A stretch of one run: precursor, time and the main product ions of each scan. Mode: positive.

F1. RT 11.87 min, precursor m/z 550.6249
160.1066 9
205.0509 10
210.0508 10
225.0452 11
299.0583 12
355.2281 9
424.3924 9
425.3035 9
470.9586 10
550.6259 100

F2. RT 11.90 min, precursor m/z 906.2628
167.0535 28
225.0411 28
239.0956 81
299.0582 51
355.0707 100
356.0670 32
359.0233 80
416.0350 23
429.0920 87
430.0892 26

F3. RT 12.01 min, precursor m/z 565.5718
268.2703 7
281.2917 20
282.2775 81
283.2869 14
284.2802 7
299.2989 24
309.3401 7
310.3108 100
311.3188 34
327.3388 26

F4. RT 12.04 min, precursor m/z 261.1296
164.1319 8
167.1068 5
173.0509 7
177.1155 8
184.0952 14
192.8728 8
216.8878 5
222.1133 8
261.1310 100

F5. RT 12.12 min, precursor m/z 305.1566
97.9905 4
114.0621 4
170.9922 4
179.0845 4
179.9256 4
196.9624 4
209.1170 4
240.1309 5
303.2331 4
305.1550 100

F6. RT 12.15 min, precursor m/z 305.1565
113.0572 5
133.0591 5
136.0840 5
188.1489 5
210.8873 3
212.2389 6
303.1344 15
305.1566 100

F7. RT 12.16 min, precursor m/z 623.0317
269.9381 14
331.9549 15
393.9696 13
455.9877 20
475.9932 20
477.9869 31
540.0072 85
541.0060 15
558.0127 21
623.0316 100

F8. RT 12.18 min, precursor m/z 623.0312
331.9565 16
393.9693 24
413.9755 18
455.9912 24
475.9914 23
477.9910 31
540.0043 94
541.0040 14
558.0159 45
623.0334 100

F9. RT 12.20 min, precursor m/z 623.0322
351.9624 14
393.9690 26
413.9750 16
415.9752 16
455.9850 29
475.9927 24
477.9892 26
540.0062 94
558.0182 37
623.0320 100

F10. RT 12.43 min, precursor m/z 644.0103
107.0526 6
153.0265 8
185.0141 8
241.1004 11
410.7895 8
468.9382 6
601.9740 7
602.0377 12
603.0332 6
644.0149 100

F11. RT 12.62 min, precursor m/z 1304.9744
683.9453 16
685.9558 5
701.9623 100
702.9710 21
703.9606 41
704.9666 6
705.9893 4
711.9573 9
851.9025 4
1304.9723 39

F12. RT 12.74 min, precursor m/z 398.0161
113.9638 22
115.9580 100
131.9740 36
133.9698 88
151.9807 63
177.9774 15
305.9836 34
346.9967 25
373.9633 18
393.9828 18

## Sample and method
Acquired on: maXis
Study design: Deconstruction of a lab-maintained Atta texana fungus garden into maple leaves, garden layers (top to bottom) and trash sections to map molecular changes as plant substrate is predigested. Extracts were profiled by LC-MS/MS.
Method: maXis Q-TOF, C18, positive ESI
Run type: blank
Title: 3DAtta texana fungus garden
Tags: Atta texana, Fungus-growing Atta texana
Accession: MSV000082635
